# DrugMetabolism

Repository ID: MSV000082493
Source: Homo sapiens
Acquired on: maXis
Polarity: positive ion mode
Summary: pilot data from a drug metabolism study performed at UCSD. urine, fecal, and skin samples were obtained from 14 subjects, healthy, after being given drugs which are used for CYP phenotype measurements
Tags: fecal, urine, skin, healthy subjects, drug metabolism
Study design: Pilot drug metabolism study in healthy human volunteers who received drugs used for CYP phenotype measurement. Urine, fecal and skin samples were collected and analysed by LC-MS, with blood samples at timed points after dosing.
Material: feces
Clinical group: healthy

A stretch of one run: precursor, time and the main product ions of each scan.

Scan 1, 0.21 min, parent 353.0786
309.9978 61
308.0727 58
283.0363 69
281.9546 67
273.0668 61
272.3131 56
272.0624 999
263.0635 95
236.0459 65
217.0736 67
209.0018 63
200.0465 95
182.0346 67
158.9944 71

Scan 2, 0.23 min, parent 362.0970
362.0989 96
281.0701 490
273.0826 137
272.0659 248
209.0470 73
203.0524 999
200.0443 210
192.0581 76
191.0387 127
185.0417 448
183.0489 101
145.0458 169
127.0376 156
85.0255 74

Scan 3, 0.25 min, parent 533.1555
443.1167 173
423.0623 99
363.1025 84
362.0963 999
354.1081 285
353.0930 422
337.1024 173
283.0724 72
282.0689 68
281.0721 457
273.0820 230
272.0673 426
200.0374 72
191.0413 202

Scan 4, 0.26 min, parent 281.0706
281.0723 235
279.0552 189
219.0256 158
209.0467 398
200.0437 999
192.0589 122
191.0387 520
155.0252 148
145.0467 94
134.0667 105
127.0341 288
115.0368 94
97.0234 112
85.0200 99

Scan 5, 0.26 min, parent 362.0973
362.0972 77
281.0694 277
272.0648 315
209.0500 133
208.0374 50
203.0514 999
200.0455 233
191.0392 145
185.0415 117
170.9936 71
164.0636 94
163.0625 320
145.0517 61
85.0246 85

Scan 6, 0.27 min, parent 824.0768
645.0108 182
644.0081 529
498.6089 61
487.1435 74
485.0557 89
484.9610 54
479.0521 59
428.5229 52
383.0389 61
365.1057 152
350.9167 67
205.0599 69
203.0511 999
201.0784 72

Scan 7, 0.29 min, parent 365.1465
349.1981 180
311.0145 148
304.9724 242
301.1414 180
282.7939 148
282.0931 211
277.9894 234
274.0223 265
243.0980 312
203.0488 999
185.0407 819
170.9983 180
163.0759 172
133.0868 273

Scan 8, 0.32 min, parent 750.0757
731.6083 52
705.9731 63
644.0071 379
599.1757 55
548.1003 55
513.0065 46
511.1548 61
508.5412 48
404.8315 79
365.1298 46
305.0330 46
203.0480 44
130.0549 111
129.0502 999

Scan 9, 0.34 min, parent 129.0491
129.0501 999
124.9994 60
119.0203 54
78.9894 54

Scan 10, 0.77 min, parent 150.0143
150.0113 999
132.0020 525
126.9952 230
105.0367 410
104.0417 410
88.9034 256
84.9562 307

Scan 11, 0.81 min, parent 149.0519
132.0005 342
105.0317 999
93.0653 442

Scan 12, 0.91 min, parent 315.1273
284.9293 23
273.8873 25
243.0547 29
240.8715 24
210.1017 19
151.0607 30
150.0611 107
149.0568 999
105.0305 110

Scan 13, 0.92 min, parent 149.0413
124.3020 999
105.0301 999

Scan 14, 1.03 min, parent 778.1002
714.6862 73
682.8866 67
636.3463 73
622.0181 60
620.4976 73
568.6851 60
549.7993 90
508.9574 100
464.9973 80
389.9344 60
158.0831 63
157.0817 999
157.0402 60
105.0295 63

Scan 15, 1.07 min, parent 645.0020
645.0114 999
641.4966 307
614.0730 282
551.5235 487
541.7745 243
501.1828 371
491.9668 307
397.1048 256
337.0900 820
319.0372 256
306.9681 320
278.8736 218
149.0587 243
116.9821 295

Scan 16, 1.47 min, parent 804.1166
775.9882 46
762.0042 32
711.0195 34
705.9769 44
673.2972 39
654.6478 46
645.9814 44
644.0126 185
632.3857 32
612.9583 43
608.4124 61
185.1095 36
184.1039 182
183.0978 999

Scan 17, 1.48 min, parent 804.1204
717.2213 19
707.9716 17
665.0491 18
646.0045 23
644.3157 23
644.0017 111
636.9206 18
630.8690 23
623.0649 23
579.5118 18
529.9863 19
184.0999 134
183.0980 999
136.0066 19

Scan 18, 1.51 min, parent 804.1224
724.0067 27
722.4296 37
705.9133 30
685.9753 39
660.9462 28
645.0097 52
644.0102 163
631.8600 27
501.3465 28
372.9385 32
278.9032 28
201.1083 31
184.1029 119
183.0981 999

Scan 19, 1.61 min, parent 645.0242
645.0151 999
641.5159 438
630.1036 219
620.8710 238
609.1792 181
569.3321 247
496.9270 523
467.8408 266
378.9561 219
337.1045 438
334.0930 257
301.0901 209
150.0674 162

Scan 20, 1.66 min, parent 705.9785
705.9827 95
645.0174 107
644.0134 999
641.0040 46
526.3726 46
460.6748 52
436.4154 48
407.4972 57
407.0156 57
353.0495 44
338.1245 57
233.0782 44
229.9867 48
149.0470 59

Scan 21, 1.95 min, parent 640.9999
641.0001 999
622.0353 293
601.1906 253
529.0365 320
514.4702 426
511.9965 360
474.0232 333
463.3524 280
462.3480 333
408.8784 266
325.2082 346
325.1569 280
320.1080 346
312.9240 333

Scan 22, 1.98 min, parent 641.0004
602.0219 897
601.7509 550
537.8236 571
533.5034 999
516.8994 591
493.4656 550
478.4013 489
464.8846 469
456.9864 449
445.5391 530
427.3831 652
425.9609 571
292.9736 510
192.9602 489

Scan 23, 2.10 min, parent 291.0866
291.0887 575
273.0760 65
233.0869 63
223.0994 59
207.0590 102
189.0532 70
169.0504 69
168.0360 57
165.0562 215
161.0578 96
151.0370 91
147.0431 113
139.0363 999
123.0415 285

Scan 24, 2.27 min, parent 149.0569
149.0579 999
105.0325 139

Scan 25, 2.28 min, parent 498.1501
498.1487 999
471.1017 97
453.1378 156
427.1024 92
281.1017 84
275.0776 104
268.0705 156
227.1016 153
211.0679 90
209.0831 129
197.0812 94
185.0781 518
133.0453 101
115.0396 163

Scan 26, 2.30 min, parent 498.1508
498.1489 409
496.2675 153
453.1255 221
345.0250 133
300.7496 177
283.0499 133
281.0976 177
263.0939 138
227.0925 350
224.0920 123
210.9963 217
194.0506 113
186.0844 118
185.0804 999

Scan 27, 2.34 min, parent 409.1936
409.1931 999
407.1871 57
391.1939 151
391.0869 57
387.9586 63
347.2203 60
334.9900 54
311.9518 77
251.1631 80
226.0805 63
214.0966 77
205.8620 54
190.1197 66
189.0015 94

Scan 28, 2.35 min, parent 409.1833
409.1861 999
407.1873 42
407.0236 40
391.1924 126
391.0590 70
390.9298 44
389.9321 52
359.9048 40
336.0512 44
318.7990 44
278.1579 38
151.0398 48
149.0941 40
140.0384 38

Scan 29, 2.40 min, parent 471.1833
471.1832 999
469.1797 90
427.4724 103
397.0763 90
343.0484 71
281.0880 80
270.8261 80
255.0948 129
253.0086 71
250.9377 87
234.0811 138
177.0079 71
163.0180 84
123.0440 74

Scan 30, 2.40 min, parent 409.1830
409.1877 999
407.1857 542
406.6753 68
367.1060 78
364.8796 85
359.1946 91
357.0684 75
315.1178 68
306.8927 81
290.0558 85
252.1153 75
250.0801 75
181.0398 64
149.0620 163

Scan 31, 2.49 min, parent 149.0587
149.0562 999
146.0607 48
135.0394 70
131.0767 29
129.0603 48
105.0328 107

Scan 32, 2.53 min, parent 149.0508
143.9978 593
132.0081 559
125.0355 542
120.0425 440
105.0328 999

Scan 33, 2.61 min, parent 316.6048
314.1023 53
305.0967 227
275.1202 44
249.1069 118
243.0266 49
224.0707 88
217.0595 38
204.0814 37
189.0056 66
159.0774 45
158.9993 50
150.0614 118
149.0586 999
105.0307 42

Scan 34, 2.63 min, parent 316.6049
305.7879 36
305.1020 212
296.0903 35
291.9016 46
281.0830 38
249.1147 64
248.0817 73
230.0654 36
215.0708 40
207.0582 38
191.0041 35
189.0116 49
150.0617 134
149.0568 999

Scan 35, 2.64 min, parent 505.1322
505.1316 999
503.1774 66
472.5070 86
446.0803 66
424.6593 80
373.9129 95
337.1060 155
331.0833 77
293.1236 63
209.0138 100
191.1382 66
189.9945 77
181.0476 121
147.0773 69

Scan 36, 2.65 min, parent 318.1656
318.1633 999
316.1563 122
299.1879 105
299.1548 89
282.9546 66
267.0580 79
211.0920 66
205.1644 72
189.0408 69
165.0533 62
151.0634 135
150.0613 309
149.0562 263
105.0293 62

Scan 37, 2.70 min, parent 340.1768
338.1088 999
319.0908 44
313.2069 57
313.0753 49
297.9001 38
293.0695 71
277.1046 55
267.0856 61
247.0465 40
239.0948 51
231.0764 65
173.0911 61
163.0794 115
142.9376 38

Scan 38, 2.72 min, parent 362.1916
362.1936 999
352.2037 59
352.1138 54
337.6721 49
319.1129 57
310.0919 69
259.0662 62
258.0701 71
247.9349 49
201.0280 57
190.0504 64
160.1231 49
151.0357 49
149.0192 52

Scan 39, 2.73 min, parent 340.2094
338.1087 999
325.0952 67
311.2026 80
282.1057 72
281.0438 57
274.9376 62
264.0169 67
201.0288 85
185.1076 57
175.0379 114
163.0700 241
123.0446 91
89.0545 132
80.0520 72

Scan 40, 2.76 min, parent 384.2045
384.2030 999
382.1843 42
368.3852 57
366.2289 42
364.3288 72
341.8364 49
341.0265 40
333.2228 55
292.0808 74
267.0861 49
246.9792 68
241.1447 63
147.0666 63
136.0796 55

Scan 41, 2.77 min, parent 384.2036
384.2050 999
381.7068 153
364.9930 86
361.0205 160
343.8911 99
299.1006 58
297.1578 58
293.0999 58
283.8677 71
222.9665 89
139.0490 84
138.0575 89
89.0550 119
80.0504 92

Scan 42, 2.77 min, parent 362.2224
342.9697 302
333.0593 263
326.9947 342
309.0120 250
306.9159 250
286.1491 342
163.0729 237
133.0842 539
89.0559 999

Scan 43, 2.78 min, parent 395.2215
393.2316 427
393.1876 666
337.1049 604
336.7537 437
317.0023 427
269.0310 271
232.1301 281
221.1340 427
188.1018 500
155.0964 333
137.0612 281
133.0824 833
133.0414 291
89.0553 999

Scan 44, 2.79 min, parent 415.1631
415.1653 999
413.2061 40
328.0942 31
321.1186 61
272.1331 40
264.1042 31
264.0772 67
263.1262 33
263.0810 444
246.0807 50
245.0674 323
243.0389 31
227.0578 194
209.0507 58

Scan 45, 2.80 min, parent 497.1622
497.1628 999
471.7726 66
460.1262 60
437.1385 72
401.1756 74
373.0138 62
355.1426 83
348.1735 95
338.1075 83
337.1040 70
330.0693 66
328.1618 58
217.1104 60
151.0300 60

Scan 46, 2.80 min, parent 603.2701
569.2086 57
484.2156 29
431.1565 26
417.1694 48
416.1680 332
415.1655 999
337.1074 32
308.0729 31
293.1208 26
281.0863 33
263.0800 117
245.0691 122
227.0581 68
106.0732 28

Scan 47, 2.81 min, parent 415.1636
415.1637 999
413.2129 245
369.9628 79
359.1047 97
263.0783 353
245.0707 377
227.0589 179
210.1222 108
188.1024 119
177.1083 211
166.0867 155
144.0687 208
133.0853 198
89.0565 269

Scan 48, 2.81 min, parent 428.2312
428.2308 999
426.2126 67
425.7176 36
414.1285 40
410.2196 33
395.2253 42
375.1247 39
361.0308 40
309.0213 32
243.0414 34
232.0657 68
219.0626 34
188.1084 41
149.0665 32

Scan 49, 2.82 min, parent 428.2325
428.2323 999
426.2279 50
410.0728 43
407.0672 76
395.2226 47
357.0632 42
349.1922 42
314.0615 43
283.0792 40
276.1595 58
240.0950 45
218.1439 52
216.1015 38
212.1270 42

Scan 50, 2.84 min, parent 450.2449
450.2435 999
448.2426 31
447.7634 65
447.2394 47
439.2578 39
371.8816 27
361.0627 28
297.0276 26
268.9964 39
254.1404 50
178.1150 36
166.0853 43
144.0760 31
89.0552 34

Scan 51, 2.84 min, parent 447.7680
445.2621 674
439.2469 699
397.0268 624
396.9700 924
367.9808 674
331.1939 624
263.1008 724
257.0689 774
232.1261 924
232.0895 624
196.0607 724
188.1014 999
133.0802 624
105.0355 649

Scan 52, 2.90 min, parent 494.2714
494.2724 999
491.2614 168
472.1370 49
440.9188 66
419.1051 43
403.0272 74
287.9987 53
279.1360 40
241.1074 43
225.0153 43
161.0596 48
151.0422 66
133.0590 41
89.0547 40

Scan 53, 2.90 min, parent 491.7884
407.0337 999
403.1153 500
397.6599 500
396.0061 500
337.0944 500
316.9793 639
315.0308 539
302.0303 519
256.9635 639
204.0779 519
199.1239 480
177.1115 899
172.9576 519
155.0965 519

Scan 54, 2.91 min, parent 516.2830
516.2856 999
514.7740 45
514.3467 28
513.2632 60
505.7962 58
505.2881 57
427.4966 36
402.1489 29
337.1070 48
262.1270 35
210.1075 31
201.0609 30
188.1070 36
89.0524 41

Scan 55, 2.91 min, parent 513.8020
505.2987 999
457.2435 566
391.6881 549
358.0930 500
304.1291 549
283.1642 549
271.0921 483
235.1193 500
233.0761 666
197.0237 500
177.1116 500
164.1079 483
144.0725 999
139.0751 466

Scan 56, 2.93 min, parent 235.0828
235.0835 898
233.0762 999
207.1121 32
207.0559 38
159.0792 32
149.0625 47
105.0335 49
81.0268 60

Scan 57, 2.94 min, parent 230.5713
225.0649 99
215.0233 319
212.0971 99
207.0516 303
197.0092 217
181.0389 115
179.0015 433
165.9910 99
163.0276 305
160.9935 182
150.0607 152
149.0583 437
145.0163 105
105.0303 999

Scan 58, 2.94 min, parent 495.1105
495.1130 96
459.1337 578
311.0805 137
305.0303 257
304.0367 134
303.0299 999
287.0264 86
285.0648 292
285.0204 200
267.0548 457
249.0429 232
197.0070 79
178.9992 96
160.9925 119

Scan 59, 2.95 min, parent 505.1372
460.1367 149
459.1330 134
314.0621 142
313.0598 882
311.0872 97
307.0331 139
304.8960 74
296.0508 287
295.1321 68
295.0486 999
285.0697 155
267.0532 360
233.0680 112
179.0004 155

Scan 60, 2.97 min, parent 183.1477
183.1456 553
179.1078 86
168.0736 90
165.0940 107
159.9651 304
156.1351 999
155.9790 86
141.9540 235
130.9942 69
130.9597 62
111.0778 73
99.0396 80
95.0820 69
87.0201 62

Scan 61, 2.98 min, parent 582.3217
582.3243 999
579.8536 112
579.8046 107
579.3159 153
579.1996 84
571.3302 112
433.0434 95
359.1723 82
266.1707 100
243.1501 105
221.1390 169
177.1087 207
133.0817 233
89.0557 153

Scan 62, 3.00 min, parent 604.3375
604.3360 999
602.3636 95
601.8341 101
533.0895 83
459.0161 98
445.1678 92
410.0634 89
397.2661 92
396.0215 83
291.1570 104
188.1024 83
177.1114 167
133.0828 268
89.0562 144

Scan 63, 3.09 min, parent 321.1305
321.1316 999
319.1032 54
319.0470 84
303.1079 62
299.1025 73
281.0832 54
279.0883 57
267.1564 57
265.0201 70
173.0617 57
153.0908 65
135.1145 59
123.0765 59
109.0638 67

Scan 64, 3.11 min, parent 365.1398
365.1354 999
363.1835 78
345.8927 48
334.1120 41
319.1985 40
319.0086 35
316.9213 32
285.0715 48
276.8286 43
275.0911 37
251.1572 54
246.1268 32
162.9691 37
149.0608 48

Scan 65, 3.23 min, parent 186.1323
186.1287 184
181.1226 331
174.9572 51
169.1257 61
163.1140 999
146.9887 49
145.9346 42
145.9196 49
145.1023 180
127.0907 185
121.0654 40
101.0371 55
83.0829 42
79.0177 68

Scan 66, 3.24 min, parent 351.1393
349.1993 999
347.2540 799
333.0432 774
331.1793 624
328.0564 624
311.1215 574
291.1272 824
282.2935 899
193.0807 774
164.9590 649
141.0931 574
133.1002 724
125.0457 574
99.9814 649

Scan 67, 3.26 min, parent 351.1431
351.1414 999
349.2691 368
349.1903 500
331.2303 368
312.0301 408
308.9925 460
289.0745 368
280.7841 381
279.0877 434
263.0897 342
263.0626 355
221.1151 342
172.9604 368
107.0410 368

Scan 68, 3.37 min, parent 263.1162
263.1135 257
261.1087 999
259.0861 29
241.0852 34
223.0083 21
204.0523 26
197.0116 32

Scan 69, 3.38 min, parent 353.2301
353.2307 999
351.2137 60
351.1132 19
349.9474 23
337.9922 19
331.0613 122
313.0951 30
299.0764 20
295.0875 21
259.0937 27
240.0069 23
197.1249 21
179.0031 35
89.0564 28

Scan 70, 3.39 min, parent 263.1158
263.1141 405
261.1113 999
251.0881 35
251.0256 30
240.0340 40
235.0822 21
231.0975 36
218.2144 28
207.9917 20
206.0936 26

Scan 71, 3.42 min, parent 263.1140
263.1159 300
261.1086 999
249.0233 19
245.1502 13
241.0904 16
238.0608 18
235.0018 21
214.2160 16
210.0045 23
189.0815 13
169.0213 14
140.0802 14
139.0705 27
105.0271 13

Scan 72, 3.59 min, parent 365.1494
325.8465 762
320.9928 920
300.9146 710
299.1115 552
286.0968 657
280.9864 736
275.0333 999
247.0773 631
243.1373 604
158.0572 710
149.0572 736
128.0585 762
123.0355 762
105.0259 500

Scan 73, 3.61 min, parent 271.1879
271.1869 999
233.0696 64
221.0757 58
215.0804 55
211.9655 51
196.9654 77
193.1225 100
160.0210 77
137.0006 67
109.0980 55

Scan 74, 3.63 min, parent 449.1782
449.1763 999
447.2838 77
437.1483 69
434.4430 51
408.1908 96
407.0532 63
396.8551 59
369.7755 51
366.1295 51
333.0897 86
311.0221 63
302.2339 55
269.1685 69
245.9410 116

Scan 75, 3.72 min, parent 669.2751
669.2755 885
645.0203 96
637.3611 94
622.4724 94
622.0306 91
609.2533 175
544.7589 111
354.1037 299
353.0990 488
338.1140 106
337.1068 999
293.9843 81
245.1489 83
153.0478 81

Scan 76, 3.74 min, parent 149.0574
149.0581 999
138.5799 66
105.0319 162

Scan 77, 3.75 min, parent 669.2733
669.2718 999
611.2679 113
609.2996 101
609.2690 98
444.0995 87
353.1864 81
353.0967 900
337.1027 443
310.1453 90
263.0052 81
254.0373 93
215.9656 81
187.1328 98
159.0458 81

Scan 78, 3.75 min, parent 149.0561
149.0584 999
135.0078 42
129.8425 48
105.0300 136

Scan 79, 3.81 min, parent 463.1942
463.1946 999
461.2864 76
461.2535 74
442.9952 59
410.4394 67
405.2547 67
405.1390 69
402.9578 78
337.1101 67
333.1377 61
316.9760 74
280.2664 57
244.9901 105
243.0816 82

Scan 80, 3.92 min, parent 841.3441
841.3509 999
782.2831 79
781.3236 119
775.0170 88
722.0042 76
688.9799 91
635.1232 79
605.8264 71
532.9990 71
482.0039 74
464.1271 93
462.0057 82
432.0583 105
133.0688 82

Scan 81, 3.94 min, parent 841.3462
841.3474 999
838.1047 78
782.3335 119
781.3304 273
759.9664 78
738.3349 83
721.3418 76
631.2387 78
565.5079 68
531.1844 71
499.0711 73
298.1635 71
219.1371 80
219.0222 68

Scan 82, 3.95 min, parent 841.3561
841.3519 999
802.0615 94
781.3241 294
756.0532 91
726.8018 120
722.2892 91
721.2903 117
680.0424 137
650.4658 88
427.8366 91
387.1501 94
371.9822 86
276.9462 106
177.1174 106

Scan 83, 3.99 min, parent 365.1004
365.1031 999
363.2222 91
290.9750 76
254.0822 63
243.1041 60
198.9850 88
182.1027 72
181.0483 69
150.0632 76
149.0584 79
137.0557 72
121.0626 69
114.9701 82
105.0336 66

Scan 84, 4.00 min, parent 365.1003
365.1035 999
346.0284 146
339.2189 165
319.8598 159
309.1690 140
307.1436 165
304.0152 184
286.0237 165
243.0974 134
237.0483 267
180.9797 229
179.8837 178
134.9837 159
115.0273 127

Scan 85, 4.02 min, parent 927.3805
927.3834 999
925.0756 72
868.3720 94
867.3804 133
833.7516 70
806.8887 54
752.5594 55
747.3274 54
437.1997 49
392.0504 46
294.8893 42
273.1453 41
133.0971 46
99.0389 41

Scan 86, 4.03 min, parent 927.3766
927.3799 999
868.3653 138
867.3614 165
831.7350 127
807.3344 117
769.1858 93
755.2950 121
708.3723 117
511.0716 131
400.3702 93
397.1955 107
243.1407 90
205.1244 100
154.9889 114

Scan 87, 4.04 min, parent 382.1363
382.1363 999
358.6776 155
335.1663 131
327.0926 178
309.2180 125
293.2108 208
290.0236 143
268.8828 125
259.0985 500
250.0453 155
243.1013 172
240.0641 178
165.0881 119
128.9451 119

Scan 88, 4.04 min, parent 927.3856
927.3875 999
922.9992 67
900.9174 106
881.5452 102
867.4084 80
867.3632 61
839.6270 63
696.0416 78
679.2974 67
678.7144 63
543.2178 61
537.0414 67
421.8878 69
389.9748 69

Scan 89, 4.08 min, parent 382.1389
382.1356 999
380.1203 200
359.6580 243
353.0426 217
347.1447 243
336.1313 235
335.1458 191
327.1778 217
285.0858 226
284.1478 252
243.0999 208
207.0337 200
196.0792 278
159.0586 278

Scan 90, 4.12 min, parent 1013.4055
970.9608 642
970.2199 595
954.4084 999
945.6310 571
834.3593 642
799.4962 618
712.9525 595
630.8685 571
407.0583 856
393.0935 666
391.0883 618
337.1024 571
309.1887 832
233.0923 714

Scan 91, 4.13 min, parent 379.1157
379.1141 999
377.2282 69
357.9900 72
349.0389 115
338.9481 64
331.1502 61
280.1929 59
280.0107 64
250.1451 66
244.0827 95
181.1147 59
142.9312 64
138.0593 66
125.0156 82
